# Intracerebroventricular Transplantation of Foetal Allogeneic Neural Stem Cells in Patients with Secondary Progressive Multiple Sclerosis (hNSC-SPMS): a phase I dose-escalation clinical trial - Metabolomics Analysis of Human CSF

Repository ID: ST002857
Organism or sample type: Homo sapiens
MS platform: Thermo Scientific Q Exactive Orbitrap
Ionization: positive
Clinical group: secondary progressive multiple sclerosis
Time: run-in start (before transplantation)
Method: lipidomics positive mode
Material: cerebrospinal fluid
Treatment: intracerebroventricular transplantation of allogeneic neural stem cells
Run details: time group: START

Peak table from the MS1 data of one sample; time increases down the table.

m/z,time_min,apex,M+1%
209.081,1.44,3.0e4,-
262.150,1.44,2.9e4,-
521.118,1.47,1.7e5,51
447.099,1.47,1.6e5,40
487.093,1.47,1.5e5,40
597.180,1.47,9.8e4,-
479.319,1.47,5.3e4,-
503.107,1.47,3.5e4,-
285.242,1.49,2.7e5,-
422.133,1.49,1.7e5,-
385.243,1.49,1.3e5,-
503.066,1.49,6.5e4,-
465.110,1.49,6.0e4,-
521.136,1.49,4.1e4,-
482.136,1.49,3.3e4,-
299.258,1.49,3.0e4,-
211.144,1.49,2.9e4,-
297.203,1.51,6.1e4,-
633.152,1.53,9.2e4,-
203.076,1.53,6.8e4,-
252.035,1.55,2.8e5,-
303.055,1.55,2.6e5,-
133.013,1.55,2.6e5,-
243.071,1.55,2.5e5,-
357.050,1.55,2.5e5,30
125.100,1.55,2.3e5,-
359.063,1.55,2.2e5,-
265.018,1.55,1.9e5,-
546.121,1.55,1.7e5,-
268.089,1.55,1.3e5,-
147.063,1.55,1.2e5,-
401.075,1.55,1.1e5,-
342.016,1.55,1.1e5,-
206.044,1.55,1.0e5,-
329.035,1.55,1.0e5,-
211.008,1.55,9.3e4,-
522.204,1.55,9.1e4,-
415.072,1.55,9.0e4,-
247.012,1.55,8.4e4,-
175.769,1.55,5.8e4,-
177.125,1.57,2.4e5,-
192.980,1.57,2.3e5,-
161.066,1.57,2.3e5,-
266.087,1.57,2.0e5,-
253.996,1.57,1.5e5,-
270.068,1.57,1.5e5,-
286.009,1.57,1.4e5,-
208.040,1.57,1.3e5,-
269.977,1.57,1.3e5,-
289.076,1.57,1.2e5,-
371.302,1.57,1.2e5,-
271.066,1.57,1.2e5,-
324.986,1.57,1.1e5,-
178.475,1.57,1.0e5,-
438.612,1.57,9.9e4,-
295.175,1.57,9.3e4,-
211.990,1.57,8.6e4,-
536.219,1.57,8.5e4,-
177.102,1.57,6.9e4,-
670.243,1.57,5.9e4,-
176.019,1.57,5.7e4,-
205.086,1.57,4.8e4,-
150.731,1.57,4.8e4,-
214.060,1.57,4.5e4,-
194.030,1.59,2.7e5,-
286.099,1.59,2.6e5,-
472.103,1.59,2.6e5,-
170.034,1.59,2.4e5,-
253.016,1.59,2.2e5,-
288.079,1.59,2.0e5,-
308.026,1.59,1.9e5,-
235.118,1.59,1.8e5,-
193.050,1.59,1.8e5,-
254.014,1.59,1.5e5,-
473.100,1.59,1.4e5,-
134.639,1.59,1.3e5,-
234.007,1.59,1.1e5,-
327.056,1.59,1.0e5,-
176.985,1.59,1.0e5,-
374.079,1.59,9.2e4,-
267.998,1.59,8.9e4,-
194.070,1.59,8.7e4,-
345.102,1.59,8.1e4,-
291.038,1.59,7.5e4,-
333.085,1.59,4.8e4,-
418.222,1.59,4.7e4,-
252.148,1.61,1.7e5,-
433.076,1.61,1.6e5,-
433.062,1.61,1.5e5,-
248.987,1.61,1.1e5,-
290.058,1.61,9.8e4,-
291.056,1.61,9.6e4,-
265.252,1.61,8.6e4,-
222.969,1.61,8.3e4,-
283.263,1.61,5.1e4,-
158.972,1.61,3.4e4,-
435.055,1.63,2.3e5,-
357.300,1.63,1.9e5,35
238.078,1.63,1.8e5,-
354.284,1.63,1.7e5,-
473.081,1.63,1.6e5,-
360.028,1.63,1.5e5,-
382.044,1.63,1.2e5,-
704.212,1.63,1.2e5,-
669.221,1.63,1.1e5,-
471.060,1.63,9.2e4,-
441.083,1.63,8.6e4,-
533.139,1.63,8.3e4,-
489.058,1.63,7.5e4,-
466.104,1.63,6.0e4,-
417.033,1.63,5.2e4,-
167.154,1.63,4.6e4,-
198.204,1.63,3.7e4,-
373.295,1.65,1.9e5,-
361.007,1.65,1.8e5,-
411.250,1.65,1.2e5,-
397.293,1.65,1.2e5,-
390.321,1.65,1.1e5,-
339.289,1.65,8.5e4,-
431.348,1.65,6.7e4,-
483.272,1.65,5.4e4,-
128.107,1.65,3.9e4,-
255.232,1.65,3.9e4,-
274.274,1.67,3.5e4,-
167.048,1.69,8.2e4,-
171.149,1.69,7.7e4,-
387.310,1.71,1.6e5,-
613.146,1.71,1.2e5,-
204.090,1.71,4.3e4,-
593.157,1.71,4.2e4,-
241.036,1.71,4.0e4,-
403.232,1.71,3.5e4,-
635.128,1.73,2.6e5,51
595.136,1.73,1.4e5,45
651.102,1.73,1.4e5,53
447.100,1.73,1.4e5,43
337.075,1.73,8.3e4,-
341.305,1.73,6.3e4,-
303.077,1.73,5.5e4,-
404.992,1.73,4.0e4,-
344.984,1.75,6.7e4,-
367.070,1.75,6.0e4,-
299.258,1.75,5.0e4,-
297.279,1.75,4.5e4,-
468.389,1.75,3.9e4,-
521.118,1.77,1.6e5,50
561.110,1.77,1.1e5,-
186.995,1.77,5.5e4,-
485.273,1.77,3.7e4,-
724.409,1.79,2.5e5,-
659.287,1.79,2.0e5,-
496.340,1.79,1.2e5,-
228.232,1.79,4.2e4,-
266.989,1.81,1.5e5,-
147.062,1.81,1.2e5,-
325.022,1.81,1.0e5,-
250.966,1.81,8.3e4,-
269.211,1.81,5.0e4,-
207.027,1.83,1.9e5,-
248.987,1.83,1.8e5,-
267.998,1.83,1.8e5,-
611.168,1.83,1.0e5,-
170.117,1.83,9.1e4,-
322.990,1.83,6.9e4,-
169.170,1.83,5.6e4,-
173.128,1.83,5.5e4,-
158.049,1.83,5.1e4,-
522.355,1.86,1.6e5,-
159.033,1.86,1.1e5,-
526.432,1.86,5.8e4,-
422.133,1.88,1.3e5,-
285.242,1.90,2.3e5,-
385.243,1.90,1.5e5,-
303.253,1.90,9.0e4,-
482.404,1.90,8.3e4,-
420.331,1.90,7.1e4,-
152.024,1.92,2.5e5,-
212.081,1.92,2.4e5,-
133.013,1.92,2.3e5,-
230.998,1.92,2.3e5,-
303.055,1.92,2.3e5,-
177.125,1.92,2.3e5,-
371.304,1.92,2.2e5,-
181.071,1.92,2.1e5,-
308.026,1.92,2.1e5,-
153.003,1.92,2.1e5,-
525.095,1.92,2.0e5,-
490.147,1.92,1.9e5,-
235.118,1.92,1.9e5,-
192.980,1.92,1.9e5,-
153.021,1.92,1.9e5,-
213.078,1.92,1.7e5,-
208.040,1.92,1.7e5,-
535.199,1.92,1.7e5,-
287.097,1.92,1.7e5,-
252.148,1.92,1.6e5,-
193.050,1.92,1.6e5,-
265.089,1.92,1.6e5,-
163.061,1.92,1.5e5,-
253.016,1.92,1.3e5,-
522.204,1.92,1.3e5,-
345.101,1.92,1.3e5,-
253.996,1.92,1.3e5,-
171.031,1.92,1.3e5,-
134.639,1.92,1.3e5,-
345.068,1.92,1.1e5,-
438.612,1.92,1.1e5,-
206.044,1.92,1.0e5,-
450.078,1.92,9.5e4,-
234.007,1.92,9.4e4,-
178.475,1.92,9.4e4,-
247.012,1.92,9.1e4,-
176.985,1.92,8.3e4,-
271.066,1.92,8.3e4,-
545.080,1.92,8.1e4,-
221.085,1.92,7.6e4,-
329.035,1.92,7.0e4,-
291.038,1.92,6.4e4,-
336.326,1.92,5.6e4,-
286.099,1.94,2.7e5,-
238.078,1.94,2.1e5,-
170.034,1.94,2.0e5,-
324.986,1.94,1.2e5,-
270.975,1.94,1.1e5,-
269.978,1.94,9.5e4,-
462.852,1.94,9.5e4,-
511.186,1.94,8.2e4,-
239.149,1.94,4.7e4,-
709.148,1.96,2.5e5,-
725.121,1.96,2.2e5,52
745.218,1.96,1.8e5,69
438.379,1.96,9.5e4,-
326.965,1.98,2.6e5,-
475.094,1.98,2.6e5,-
561.097,1.98,2.5e5,49
523.069,1.98,2.4e5,-
401.075,1.98,1.9e5,-
344.977,1.98,1.8e5,-
488.168,1.98,1.8e5,-
382.044,1.98,1.8e5,-
525.185,1.98,1.5e5,-
433.047,1.98,1.2e5,-
491.126,1.98,9.3e4,-
490.109,1.98,9.0e4,-
361.007,1.98,8.7e4,-
274.274,1.98,4.2e4,-
420.153,2.02,2.6e5,-
471.060,2.02,1.4e5,-
451.075,2.02,1.1e5,-
285.298,2.02,8.9e4,-
589.328,2.04,1.3e5,-
392.109,2.04,1.2e5,-
204.090,2.04,5.9e4,-
310.311,2.06,1.1e5,-
228.196,2.06,6.9e4,-
264.172,2.06,4.8e4,-
166.051,2.06,4.1e4,-
501.126,2.06,3.9e4,-
563.091,2.08,1.1e5,-
452.394,2.08,7.0e4,-
437.272,2.08,6.4e4,-
173.128,2.08,4.6e4,-
387.310,2.10,2.0e5,-
496.421,2.10,8.1e4,-
195.123,2.10,7.0e4,-
263.134,2.10,5.4e4,-
241.085,2.12,9.2e4,-
297.278,2.12,5.7e4,-
329.007,2.12,5.6e4,-
139.123,2.12,4.5e4,-
478.388,2.14,1.9e5,-
659.288,2.14,1.8e5,-
724.408,2.14,1.7e5,-
779.212,2.14,1.7e5,-
393.291,2.14,1.6e5,-
597.115,2.14,8.8e4,-
341.305,2.14,7.3e4,-
303.078,2.14,3.8e4,-
371.304,2.16,2.7e5,-
582.114,2.16,2.3e5,57
554.546,2.16,1.6e5,-
612.216,2.16,1.4e5,-
619.140,2.16,7.7e4,-
284.030,2.16,7.1e4,-
354.335,2.16,5.7e4,-
286.989,2.16,4.1e4,-
553.816,2.18,2.5e5,-
210.991,2.18,1.8e5,-
370.356,2.18,1.7e5,-
371.292,2.18,1.6e5,-
610.239,2.18,1.1e5,57
555.549,2.18,1.1e5,-
148.065,2.18,1.0e5,-
339.039,2.18,8.3e4,-
563.165,2.18,8.2e4,-
301.066,2.18,6.9e4,-
150.044,2.18,5.2e4,-
475.002,2.20,2.4e5,-
507.065,2.20,1.2e5,-
491.035,2.20,1.2e5,-
651.101,2.20,9.6e4,-
585.152,2.20,9.5e4,-
435.257,2.20,9.3e4,-
657.193,2.20,7.6e4,-
450.340,2.20,7.2e4,-
135.080,2.20,3.1e4,-
331.284,2.22,2.7e5,-
489.055,2.22,7.0e4,-
693.138,2.24,2.5e5,-
341.003,2.24,6.1e4,-
644.188,2.26,1.1e5,-
282.279,2.26,4.9e4,-
181.071,2.28,2.3e5,-
515.103,2.28,2.0e5,-
163.061,2.28,1.8e5,-
522.205,2.28,1.6e5,-
450.113,2.28,1.6e5,-
360.324,2.28,1.1e5,-
374.079,2.28,1.1e5,-
311.098,2.28,1.1e5,-
711.145,2.28,9.6e4,-
420.331,2.28,4.0e4,-
545.080,2.31,1.4e5,-
710.147,2.31,9.4e4,-
521.117,2.31,7.2e4,-
419.316,2.33,1.1e5,-
433.066,2.33,8.9e4,-
561.098,2.35,2.7e5,41
401.075,2.35,2.2e5,37
382.044,2.35,2.1e5,26
344.976,2.35,2.0e5,-
948.236,2.35,1.9e5,91
947.235,2.35,1.9e5,-
683.235,2.35,1.8e5,-
523.068,2.35,1.8e5,-
488.144,2.35,1.4e5,-
567.117,2.35,1.3e5,-
433.048,2.35,1.3e5,-
695.094,2.35,1.3e5,-
361.007,2.35,1.2e5,-
475.185,2.35,1.2e5,-
491.125,2.35,1.2e5,-
419.085,2.35,1.2e5,-
589.098,2.35,1.2e5,-
627.161,2.35,1.1e5,-
433.084,2.35,1.1e5,-
343.014,2.35,1.1e5,-
696.097,2.35,9.4e4,-
583.082,2.35,6.6e4,-
408.117,2.35,6.4e4,-
342.998,2.35,6.4e4,-
450.096,2.35,6.2e4,-
415.341,2.37,8.4e4,-
149.045,2.39,2.1e5,-
226.064,2.39,7.5e4,-
249.058,2.39,6.0e4,-
287.097,2.39,3.5e4,-
684.257,2.41,8.3e4,-
185.086,2.41,8.3e4,-
698.272,2.41,6.4e4,-
781.219,2.41,6.3e4,-
310.310,2.45,1.5e5,-
167.049,2.45,3.2e4,-
764.179,2.47,2.2e5,-
381.297,2.47,7.7e4,-
784.168,2.47,6.5e4,-
745.154,2.47,4.3e4,-
583.206,2.47,4.3e4,-
412.094,2.47,3.8e4,-
597.115,2.49,8.5e4,59
655.168,2.49,6.9e4,-
506.106,2.49,6.5e4,-
337.075,2.49,3.0e4,-
716.229,2.51,2.5e5,-
589.121,2.51,1.6e5,-
523.134,2.51,1.5e5,-
596.223,2.51,1.5e5,59
447.347,2.51,1.4e5,33
336.326,2.51,5.5e4,-
850.250,2.53,1.8e5,75
507.067,2.53,1.8e5,-
491.035,2.53,1.7e5,-
651.102,2.53,1.7e5,-
891.277,2.53,1.1e5,-
892.277,2.53,1.1e5,-
436.342,2.53,9.8e4,-
581.102,2.53,8.3e4,-
579.196,2.53,6.8e4,-
695.138,2.53,6.6e4,-
492.405,2.53,5.7e4,-
580.196,2.53,5.6e4,-
495.270,2.53,5.0e4,-
840.157,2.53,4.0e4,-
228.160,2.53,4.0e4,-
482.406,2.53,3.9e4,-
521.183,2.53,3.8e4,-
493.032,2.53,3.7e4,-
404.993,2.53,2.9e4,-
429.240,2.56,1.9e5,24
730.245,2.56,1.9e5,75
